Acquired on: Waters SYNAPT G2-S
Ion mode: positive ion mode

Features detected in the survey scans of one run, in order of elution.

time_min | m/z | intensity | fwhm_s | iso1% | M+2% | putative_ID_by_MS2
0.56 | 129.015 | 2.0e4 | 12 | - | - |
0.56 | 126.973 | 4.2e3 | 12 | - | - |
0.56 | 144.993 | 2.5e3 | 12 | - | - |
0.62 | 170.093 | 7.9e4 | 15 | - | - |
0.62 | 110.072 | 4.2e3 | 20 | - | - |
0.62 | 130.087 | 4.0e3 | 29 | - | - |
0.70 | 114.067 | 3.0e5 | 20 | - | - |
0.70 | 141.066 | 8.2e4 | 20 | - | - |
0.70 | 118.087 | 1.1e4 | 20 | - | - |
0.76 | 212.103 | 5.2e4 | 17 | - | - | C9H14N3O3+
0.76 | 180.895 | 1.3e4 | 17 | - | - |
0.76 | 124.088 | 1.3e4 | 17 | - | - |
0.76 | 164.921 | 9.1e3 | 17 | - | - |
0.76 | 314.085 | 6.0e3 | 12 | - | - |
0.76 | 218.988 | 2.4e3 | 29 | - | - |
0.84 | 229.155 | 4.9e5 | 28 | - | - |
0.84 | 153.066 | 8.3e4 | 13 | - | - |
0.84 | 142.087 | 2.1e4 | 13 | - | - |
0.84 | 144.102 | 1.9e4 | 17 | - | - |
0.84 | 150.078 | 1.6e4 | 13 | - | - |
0.84 | 136.040 | 1.5e4 | 17 | - | - |
0.84 | 184.059 | 9.4e3 | 13 | - | - |
0.84 | 182.081 | 9.4e3 | 28 | - | - |
0.84 | 124.076 | 7.7e3 | 17 | - | - |
0.84 | 130.050 | 7.4e3 | 25 | - | - |
0.84 | 126.055 | 5.3e3 | 13 | - | - |
0.84 | 112.040 | 5.0e3 | 20 | - | - |
0.84 | 269.074 | 4.3e3 | 17 | - | - |
0.84 | 252.972 | 4.2e3 | 17 | - | - |
0.84 | 152.071 | 4.1e3 | 17 | - | - |
0.84 | 100.076 | 4.1e3 | 25 | - | - |
0.84 | 116.071 | 3.8e3 | 17 | - | - |
0.84 | 112.051 | 3.5e3 | 29 | - | - |
0.84 | 169.062 | 3.4e3 | 17 | - | - |
0.84 | 140.071 | 3.2e3 | 13 | - | - |
0.84 | 144.066 | 3.1e3 | 13 | - | - |
0.84 | 136.062 | 3.1e3 | 13 | - | - |
0.84 | 143.118 | 3.0e3 | 13 | - | - |
0.84 | 226.069 | 2.7e3 | 13 | - | - |
0.84 | 108.045 | 2.5e3 | 13 | - | - |
0.90 | 236.998 | 1.2e4 | 20 | 9 | - |
0.90 | 389.132 | 3.7e3 | 15 | - | - |
0.90 | 185.103 | 3.3e3 | 20 | - | - |
0.90 | 160.134 | 3.1e3 | 17 | - | - |
0.90 | 160.097 | 2.6e3 | 20 | - | - |
0.98 | 215.016 | 8.9e4 | 20 | 7 | - |
0.98 | 367.149 | 2.1e4 | 20 | 20 | - |
0.98 | 393.982 | 1.2e4 | 15 | - | - |
0.98 | 201.956 | 1.0e4 | 20 | - | - |
0.98 | 423.008 | 7.2e3 | 15 | - | - |
0.98 | 153.041 | 5.3e3 | 20 | - | - |
0.98 | 437.972 | 3.2e3 | 15 | - | - |
0.98 | 415.964 | 2.8e3 | 15 | - | - |
0.98 | 247.108 | 2.3e3 | 20 | - | - |
1.04 | 139.003 | 1.3e4 | 16 | - | - |
1.04 | 199.108 | 6.6e3 | 23 | - | - |
1.04 | 157.014 | 4.3e3 | 16 | - | - |
1.04 | 252.073 | 3.2e3 | 36 | - | - |
1.04 | 181.097 | 2.8e3 | 28 | - | - |
1.04 | 172.097 | 2.3e3 | 25 | - | - |
1.10 | 160.109 | 1.1e4 | 12 | - | - |
1.10 | 290.160 | 1.1e4 | 25 | 17 | - |
1.10 | 248.149 | 6.3e3 | 15 | - | - |
1.10 | 247.129 | 5.4e3 | 25 | - | - |
1.10 | 235.119 | 5.2e3 | 15 | - | - |
1.10 | 325.053 | 4.9e3 | 25 | 15 | - |
1.10 | 123.045 | 3.8e3 | 15 | - | - |
1.10 | 180.102 | 3.2e3 | 20 | - | - |
1.18 | 344.059 | 1.0e4 | 16 | - | - |
1.18 | 122.097 | 1.0e4 | 16 | - | - |
1.18 | 136.076 | 7.0e3 | 16 | - | - |
1.18 | 204.134 | 6.0e3 | 16 | - | - |
1.18 | 268.970 | 4.6e3 | 16 | - | - |
1.18 | 165.055 | 3.7e3 | 28 | - | - |
1.18 | 367.063 | 3.1e3 | 23 | - | - |
1.18 | 204.063 | 3.0e3 | 16 | - | - |
1.18 | 116.108 | 2.9e3 | 16 | - | - |
1.18 | 303.071 | 2.4e3 | 28 | - | - |
1.23 | 241.155 | 2.7e4 | 31 | - | - |
1.23 | 216.032 | 6.7e3 | 13 | - | - |
1.23 | 262.038 | 6.7e3 | 13 | - | - |
1.23 | 284.020 | 5.5e3 | 13 | - | - |
1.23 | 185.067 | 5.0e3 | 16 | - | - |
1.23 | 231.084 | 2.4e3 | 28 | - | - |
1.31 | 300.108 | 5.2e3 | 13 | - | - |
1.31 | 164.107 | 2.8e3 | 20 | - | - |
1.31 | 136.932 | 2.5e3 | 53 | - | - |
1.37 | 136.040 | 2.1e4 | 16 | - | - |
1.37 | 326.087 | 7.8e3 | 16 | - | - |
1.37 | 175.048 | 5.2e3 | 12 | - | - |
1.37 | 129.055 | 3.7e3 | 16 | - | - |
1.37 | 169.134 | 3.2e3 | 23 | - | - |
1.37 | 156.139 | 3.0e3 | 16 | - | - |
1.45 | 153.066 | 1.9e5 | 15 | 6 | - |
1.45 | 174.124 | 7.2e4 | 20 | 8 | - |
1.45 | 173.079 | 2.8e4 | 15 | - | - |
1.45 | 218.081 | 7.1e3 | 12 | - | - | C12H12NO3+
1.45 | 330.060 | 4.1e3 | 15 | - | - |
1.45 | 110.061 | 3.0e3 | 15 | - | - |
1.45 | 237.018 | 2.3e3 | 15 | - | - |
1.45 | 108.045 | 2.3e3 | 20 | - | - |
1.51 | 182.068 | 1.6e4 | 16 | - | - |
1.51 | 166.050 | 1.2e4 | 16 | - | - |
1.51 | 168.064 | 7.7e3 | 12 | - | - |
1.51 | 148.040 | 3.8e3 | 16 | - | - |
1.51 | 181.050 | 3.5e3 | 20 | - | - |
1.51 | 341.047 | 2.7e3 | 23 | 14 | - |
1.56 | 343.063 | 3.4e4 | 15 | 14 | - |
1.56 | 120.081 | 2.3e4 | 20 | 11 | - |
1.56 | 276.144 | 1.6e4 | 12 | - | - |
1.56 | 257.113 | 1.1e4 | 15 | - | - |
1.56 | 239.100 | 6.1e3 | 23 | - | - |
1.56 | 145.050 | 4.2e3 | 15 | - | - |
1.56 | 167.032 | 4.1e3 | 15 | - | - |
1.56 | 365.044 | 4.0e3 | 15 | - | - |
1.56 | 103.055 | 2.8e3 | 15 | - | - |
1.56 | 187.058 | 2.7e3 | 20 | - | - |
1.64 | 183.052 | 1.5e5 | 13 | - | - |
1.64 | 260.149 | 2.3e4 | 16 | - | - |
1.64 | 218.139 | 1.4e4 | 12 | - | - |
1.64 | 155.056 | 1.4e4 | 13 | - | - |
1.64 | 203.081 | 1.0e4 | 16 | - | - |
1.64 | 139.051 | 1.0e4 | 16 | - | - |
1.64 | 175.087 | 5.6e3 | 32 | - | - |
1.64 | 157.076 | 2.7e3 | 16 | - | - |
1.70 | 180.088 | 2.8e4 | 23 | - | - |
1.70 | 150.092 | 1.4e4 | 17 | - | - |
1.70 | 262.165 | 1.2e4 | 12 | - | - |
1.70 | 125.024 | 8.4e3 | 17 | - | - |
1.70 | 311.073 | 8.2e3 | 17 | - | - |
1.70 | 312.130 | 2.7e3 | 23 | - | - |
1.78 | 167.057 | 8.7e5 | 12 | - | - |
1.78 | 231.084 | 2.1e4 | 20 | - | - |
1.78 | 129.055 | 1.3e4 | 29 | - | - |
1.78 | 165.066 | 1.2e4 | 17 | - | - |
1.78 | 334.186 | 1.0e4 | 17 | - | - |
1.78 | 217.104 | 1.0e4 | 17 | - | - |
1.78 | 227.103 | 9.2e3 | 17 | - | - |
1.78 | 249.084 | 7.4e3 | 17 | - | - |
1.78 | 180.102 | 3.9e3 | 29 | - | - |
1.78 | 181.049 | 3.9e3 | 41 | - | - |
1.78 | 209.092 | 3.8e3 | 20 | - | - |
1.78 | 206.081 | 3.5e3 | 49 | - | - |
1.84 | 120.081 | 1.0e5 | 17 | - | - |
1.84 | 290.160 | 6.8e4 | 13 | 13 | - |
1.84 | 154.050 | 6.7e4 | 28 | - | - |
1.84 | 256.118 | 3.3e4 | 17 | - | - |
1.84 | 367.149 | 2.4e4 | 13 | - | - |
1.84 | 166.086 | 1.8e4 | 17 | - | - |
1.84 | 182.080 | 1.7e4 | 20 | - | - |
1.84 | 184.097 | 1.6e4 | 12 | - | - |
1.84 | 169.098 | 1.3e4 | 17 | - | - |
1.84 | 127.039 | 1.3e4 | 17 | - | - |
1.84 | 181.097 | 1.3e4 | 16 | - | - |
1.84 | 340.102 | 1.2e4 | 12 | - | - |
1.84 | 170.080 | 1.2e4 | 17 | - | - |
1.84 | 253.117 | 1.1e4 | 12 | - | - |
1.84 | 164.107 | 7.9e3 | 16 | - | - |
1.84 | 291.096 | 6.7e3 | 17 | - | - |
1.84 | 138.092 | 6.6e3 | 17 | - | - |
1.84 | 118.087 | 6.5e3 | 17 | - | - |
1.84 | 196.096 | 4.7e3 | 54 | - | - |
1.84 | 224.091 | 4.4e3 | 25 | - | - |
1.84 | 288.123 | 4.2e3 | 33 | - | - |
1.84 | 163.087 | 3.6e3 | 37 | - | - |
1.84 | 182.118 | 3.4e3 | 20 | - | - |
1.84 | 204.065 | 3.3e3 | 37 | - | - |
1.84 | 212.092 | 3.3e3 | 32 | - | - |
1.84 | 201.074 | 3.0e3 | 24 | - | - |
1.84 | 210.076 | 2.9e3 | 34 | - | - |
1.84 | 140.071 | 2.9e3 | 28 | - | - |
1.84 | 213.074 | 2.9e3 | 20 | - | - |
1.84 | 124.076 | 2.6e3 | 17 | - | - |
1.92 | 197.067 | 2.2e5 | 12 | - | - |
1.92 | 302.160 | 1.3e5 | 12 | - | - |
1.92 | 207.111 | 5.3e4 | 12 | - | - |
1.92 | 220.118 | 5.0e4 | 12 | - | - |
1.92 | 174.091 | 4.7e4 | 12 | - | - |
1.92 | 148.112 | 4.1e4 | 16 | - | - |
1.92 | 206.044 | 2.0e4 | 20 | - | - |
1.92 | 248.094 | 1.9e4 | 16 | - | - |
1.92 | 274.165 | 1.7e4 | 20 | - | - |
1.92 | 126.092 | 1.5e4 | 16 | - | - |
1.92 | 171.064 | 1.3e4 | 16 | - | - |
1.92 | 152.107 | 1.3e4 | 16 | - | - |
1.92 | 238.107 | 8.1e3 | 20 | - | - |
1.92 | 279.134 | 7.5e3 | 20 | - | - |
1.92 | 237.124 | 7.1e3 | 20 | - | - |
1.92 | 269.150 | 6.9e3 | 37 | - | - |
1.92 | 223.095 | 6.4e3 | 29 | - | - |
1.92 | 194.118 | 6.3e3 | 16 | - | - |
1.92 | 240.123 | 5.9e3 | 16 | - | - |
1.92 | 107.050 | 5.8e3 | 20 | - | - |
1.92 | 218.081 | 4.9e3 | 24 | - | - |
1.92 | 192.066 | 4.5e3 | 25 | - | - |
1.92 | 208.097 | 4.3e3 | 29 | - | - |
1.92 | 135.044 | 4.3e3 | 32 | - | - |
1.92 | 206.118 | 3.9e3 | 20 | - | - |
1.92 | 178.087 | 3.7e3 | 29 | - | - |
1.92 | 243.083 | 3.6e3 | 16 | - | - |
1.92 | 254.102 | 3.5e3 | 29 | - | - |
1.92 | 200.071 | 2.7e3 | 34 | - | - |
1.92 | 274.093 | 2.6e3 | 12 | - | - |
1.92 | 286.072 | 2.4e3 | 37 | - | - |
1.92 | 368.099 | 2.3e3 | 25 | - | - |
1.92 | 112.039 | 2.3e3 | 12 | - | - |
1.98 | 181.072 | 2.4e6 | 20 | - | - |
1.98 | 275.110 | 4.2e4 | 20 | - | - |
1.98 | 132.045 | 4.1e4 | 20 | - | - |
1.98 | 302.196 | 3.8e4 | 12 | 15 | - |
1.98 | 201.123 | 3.7e4 | 25 | - | - |
1.98 | 314.160 | 3.1e4 | 25 | - | - |
1.98 | 195.113 | 2.3e4 | 17 | - | - |
1.98 | 255.134 | 1.4e4 | 17 | - | - |
1.98 | 369.080 | 1.1e4 | 16 | - | - |
1.98 | 130.050 | 8.8e3 | 25 | - | - |
1.98 | 209.128 | 8.8e3 | 20 | - | - |
1.98 | 176.071 | 8.5e3 | 20 | - | - |
1.98 | 277.116 | 7.0e3 | 12 | - | - |
1.98 | 172.097 | 6.8e3 | 20 | - | - |
1.98 | 213.123 | 6.5e3 | 24 | - | - |
1.98 | 156.078 | 6.3e3 | 29 | - | - |
1.98 | 229.118 | 6.1e3 | 29 | - | - |
1.98 | 267.133 | 5.4e3 | 17 | - | - |
1.98 | 163.039 | 5.4e3 | 29 | - | - |
1.98 | 383.095 | 5.0e3 | 42 | - | - |
1.98 | 269.112 | 4.8e3 | 20 | - | - |
1.98 | 227.090 | 4.7e3 | 29 | - | - |
1.98 | 250.108 | 4.6e3 | 20 | - | - |
1.98 | 116.071 | 4.4e3 | 49 | - | - |
1.98 | 381.079 | 4.3e3 | 41 | - | - |
1.98 | 224.128 | 4.3e3 | 20 | - | - |
1.98 | 222.112 | 4.3e3 | 24 | - | - |
1.98 | 234.076 | 3.9e3 | 24 | - | - |
1.98 | 232.097 | 3.9e3 | 25 | - | - |
1.98 | 244.097 | 3.6e3 | 24 | - | - |
1.98 | 198.113 | 3.6e3 | 32 | - | - |
1.98 | 155.070 | 3.4e3 | 29 | - | - |
1.98 | 178.123 | 3.3e3 | 29 | - | - |
1.98 | 268.117 | 3.3e3 | 12 | - | - |
1.98 | 154.087 | 3.2e3 | 29 | - | - |
1.98 | 204.102 | 2.6e3 | 41 | - | - |
1.98 | 236.129 | 2.6e3 | 24 | - | - |
1.98 | 191.082 | 2.3e3 | 41 | - | - |
2.04 | 188.071 | 3.1e5 | 16 | - | - |
2.04 | 316.175 | 2.1e5 | 12 | - | - |
2.04 | 146.061 | 1.5e5 | 16 | - | - |
2.04 | 151.039 | 1.3e5 | 20 | - | - |
2.04 | 144.081 | 4.8e4 | 17 | - | - |
2.04 | 118.066 | 4.2e4 | 16 | - | - |
2.04 | 143.072 | 2.7e4 | 16 | - | - |
2.04 | 205.097 | 2.5e4 | 16 | - | - |
2.04 | 344.207 | 1.9e4 | 16 | - | - |
2.04 | 123.044 | 1.4e4 | 16 | - | - |
2.04 | 190.086 | 1.0e4 | 16 | - | - |
2.04 | 134.061 | 1.0e4 | 16 | - | - |
2.04 | 137.060 | 9.8e3 | 29 | - | - |
2.04 | 197.092 | 9.7e3 | 20 | - | - |
2.04 | 255.084 | 7.7e3 | 25 | - | - |
2.04 | 286.140 | 6.5e3 | 16 | - | - |
2.04 | 160.076 | 4.7e3 | 32 | - | - |
2.04 | 167.070 | 4.5e3 | 12 | - | - |
2.04 | 211.108 | 4.2e3 | 32 | - | - |
2.04 | 111.044 | 4.1e3 | 25 | - | - |
2.04 | 230.119 | 4.0e3 | 34 | - | - |
2.04 | 150.055 | 3.9e3 | 37 | - | - |
2.04 | 120.045 | 3.9e3 | 25 | - | - |
2.04 | 451.122 | 3.8e3 | 29 | - | - |
2.04 | 234.112 | 3.8e3 | 25 | - | - |
2.04 | 253.069 | 3.7e3 | 29 | - | - |
2.04 | 169.050 | 3.7e3 | 41 | - | - |
2.04 | 197.080 | 3.7e3 | 44 | - | - |
2.04 | 257.100 | 3.5e3 | 20 | - | - |
2.04 | 141.055 | 3.5e3 | 20 | - | - |
2.04 | 252.123 | 3.3e3 | 29 | - | - |
2.04 | 183.113 | 3.3e3 | 17 | - | - |
2.04 | 437.105 | 2.9e3 | 29 | - | - |
2.04 | 216.102 | 2.9e3 | 29 | - | - |
2.04 | 267.083 | 2.6e3 | 24 | - | - |
2.04 | 246.112 | 2.4e3 | 29 | - | - |
2.04 | 262.107 | 2.4e3 | 78 | - | - |
2.04 | 304.120 | 2.3e3 | 25 | - | - |
2.12 | 395.094 | 7.0e4 | 17 | - | - |
2.12 | 185.081 | 3.9e4 | 17 | - | - |
2.12 | 338.087 | 3.2e4 | 20 | - | - |
2.12 | 153.055 | 2.3e4 | 17 | - | - |
2.12 | 162.055 | 1.9e4 | 17 | - | - |
2.12 | 197.129 | 1.4e4 | 17 | - | - |
2.12 | 346.221 | 1.2e4 | 20 | - | - |
2.12 | 235.108 | 1.1e4 | 12 | - | - |
2.12 | 125.060 | 1.0e4 | 20 | - | - |
2.12 | 295.128 | 9.6e3 | 17 | - | - |
2.12 | 194.081 | 9.5e3 | 20 | - | - |
2.12 | 147.045 | 7.8e3 | 17 | - | - |
2.12 | 210.113 | 7.5e3 | 29 | - | - |
2.12 | 425.141 | 6.9e3 | 17 | 26 | - |
2.12 | 165.054 | 6.9e3 | 17 | - | - |
2.12 | 151.076 | 6.7e3 | 25 | - | - |
2.12 | 195.064 | 6.5e3 | 32 | - | - |
2.12 | 261.123 | 6.2e3 | 25 | - | - |
2.12 | 319.136 | 5.6e3 | 34 | - | - |
2.12 | 211.058 | 5.2e3 | 17 | - | - |
2.12 | 567.130 | 5.0e3 | 25 | - | - |
2.12 | 223.059 | 4.8e3 | 36 | - | - |
2.12 | 371.095 | 4.0e3 | 24 | - | - |
2.12 | 236.091 | 3.8e3 | 37 | - | - |
2.12 | 377.085 | 3.3e3 | 32 | - | - |
2.12 | 215.089 | 3.3e3 | 17 | - | - |
2.12 | 279.094 | 3.1e3 | 52 | - | - |
2.12 | 427.157 | 3.0e3 | 45 | - | - |
2.12 | 119.050 | 2.9e3 | 44 | - | - |
2.12 | 276.085 | 2.5e3 | 37 | - | - |
2.12 | 222.076 | 2.4e3 | 54 | - | - |
2.12 | 439.121 | 2.4e3 | 32 | - | - |
2.12 | 169.085 | 2.3e3 | 29 | - | - |
2.18 | 272.093 | 2.7e4 | 22 | - | - |
2.18 | 360.202 | 1.6e4 | 17 | - | - |
2.18 | 263.139 | 7.4e3 | 24 | - | - |
2.18 | 219.063 | 7.2e3 | 22 | - | - |
2.18 | 179.070 | 6.6e3 | 29 | - | - |
2.18 | 365.084 | 6.5e3 | 17 | - | - |
2.18 | 149.060 | 6.2e3 | 32 | - | - |
2.18 | 252.085 | 6.1e3 | 29 | - | - |
2.18 | 196.133 | 4.9e3 | 41 | - | - |
2.18 | 227.139 | 4.7e3 | 32 | - | - |
2.18 | 205.048 | 4.4e3 | 12 | - | - |
2.18 | 409.110 | 4.1e3 | 17 | - | - |
2.18 | 274.109 | 3.6e3 | 24 | - | - |
2.18 | 379.100 | 3.2e3 | 12 | - | - |
2.18 | 211.095 | 2.7e3 | 41 | - | - |
2.18 | 549.120 | 2.6e3 | 29 | - | - |
2.18 | 257.083 | 2.5e3 | 24 | - | - |
2.26 | 399.126 | 2.0e4 | 17 | - | - |
2.26 | 192.104 | 1.6e4 | 17 | - | - |
2.26 | 423.126 | 1.1e4 | 17 | - | - |
2.26 | 127.039 | 9.8e3 | 17 | - | - |
2.26 | 303.141 | 6.0e3 | 29 | - | - |
2.26 | 235.059 | 4.9e3 | 25 | - | - |
2.26 | 225.123 | 4.9e3 | 20 | - | - |
2.26 | 214.087 | 4.0e3 | 34 | - | - |
2.26 | 407.095 | 3.2e3 | 32 | - | - |
2.26 | 359.132 | 3.1e3 | 37 | - | - |
2.26 | 181.086 | 2.7e3 | 44 | - | - |
2.26 | 231.064 | 2.3e3 | 37 | - | - |
2.32 | 287.100 | 5.0e5 | 12 | - | - |
2.32 | 130.050 | 4.9e5 | 12 | - | - |
2.32 | 265.117 | 3.1e5 | 12 | 11 | - |
2.32 | 243.134 | 1.3e5 | 20 | - | - |
2.32 | 248.092 | 8.3e4 | 12 | - | - |
2.32 | 266.138 | 6.4e4 | 29 | - | - |
2.32 | 129.066 | 6.3e4 | 12 | - | - |
2.32 | 136.076 | 5.9e4 | 12 | - | - |
2.32 | 247.108 | 5.1e4 | 20 | - | - |
2.32 | 147.077 | 4.2e4 | 17 | - | - |
2.32 | 226.108 | 2.5e4 | 20 | - | - |
2.32 | 330.191 | 2.1e4 | 12 | - | - |
2.32 | 219.113 | 1.6e4 | 20 | - | - |
2.32 | 220.060 | 1.4e4 | 29 | - | - |
2.32 | 220.097 | 1.1e4 | 17 | - | - |
2.32 | 401.141 | 9.0e3 | 17 | - | - |
2.32 | 207.065 | 7.3e3 | 32 | - | - |
2.32 | 284.092 | 5.8e3 | 17 | - | - |
2.32 | 158.060 | 4.8e3 | 20 | - | - |
2.32 | 174.054 | 3.5e3 | 25 | - | - |
2.32 | 148.077 | 3.3e3 | 17 | - | - |
2.40 | 118.066 | 3.1e5 | 16 | - | - |
2.40 | 177.055 | 5.4e4 | 24 | 11 | - |
2.40 | 152.071 | 3.1e4 | 16 | - | - |
2.40 | 145.029 | 2.5e4 | 16 | - | - |
2.40 | 123.045 | 2.3e4 | 16 | - | - |
2.40 | 164.071 | 2.0e4 | 16 | - | - |
2.40 | 279.133 | 1.3e4 | 29 | - | - |
2.40 | 393.079 | 1.2e4 | 29 | - | - |
2.40 | 350.086 | 1.1e4 | 29 | - | - |
2.40 | 353.083 | 9.7e3 | 32 | - | - |
2.40 | 180.065 | 8.9e3 | 32 | - | - |
2.40 | 186.055 | 8.4e3 | 12 | - | - |
2.40 | 237.123 | 8.4e3 | 24 | - | - |
2.40 | 301.116 | 6.8e3 | 32 | - | - |
2.40 | 425.177 | 6.6e3 | 20 | - | - |
2.40 | 117.034 | 6.2e3 | 25 | - | - |
2.40 | 246.075 | 5.6e3 | 32 | - | - |
2.40 | 397.110 | 4.7e3 | 53 | - | - |
2.40 | 263.090 | 4.4e3 | 37 | - | - |
2.40 | 285.128 | 4.0e3 | 44 | - | - |
2.40 | 385.110 | 3.0e3 | 29 | - | - |
2.40 | 279.087 | 2.3e3 | 37 | - | - |
2.46 | 391.100 | 4.5e4 | 20 | 19 | - |
2.46 | 340.175 | 4.4e4 | 20 | - | - |
2.46 | 147.044 | 1.9e4 | 17 | - | - |
2.46 | 229.105 | 1.5e4 | 12 | - | - |
2.46 | 326.196 | 1.2e4 | 12 | 19 | - |
2.46 | 105.070 | 8.7e3 | 20 | - | - |
2.46 | 342.190 | 7.6e3 | 24 | - | - |
2.46 | 278.141 | 7.4e3 | 25 | - | - |
2.46 | 395.131 | 3.5e3 | 20 | - | - |
2.46 | 183.101 | 3.4e3 | 41 | - | - |
2.46 | 311.146 | 3.2e3 | 25 | - | - |
2.46 | 249.074 | 2.7e3 | 49 | - | - |
2.46 | 139.076 | 2.3e3 | 25 | - | - |
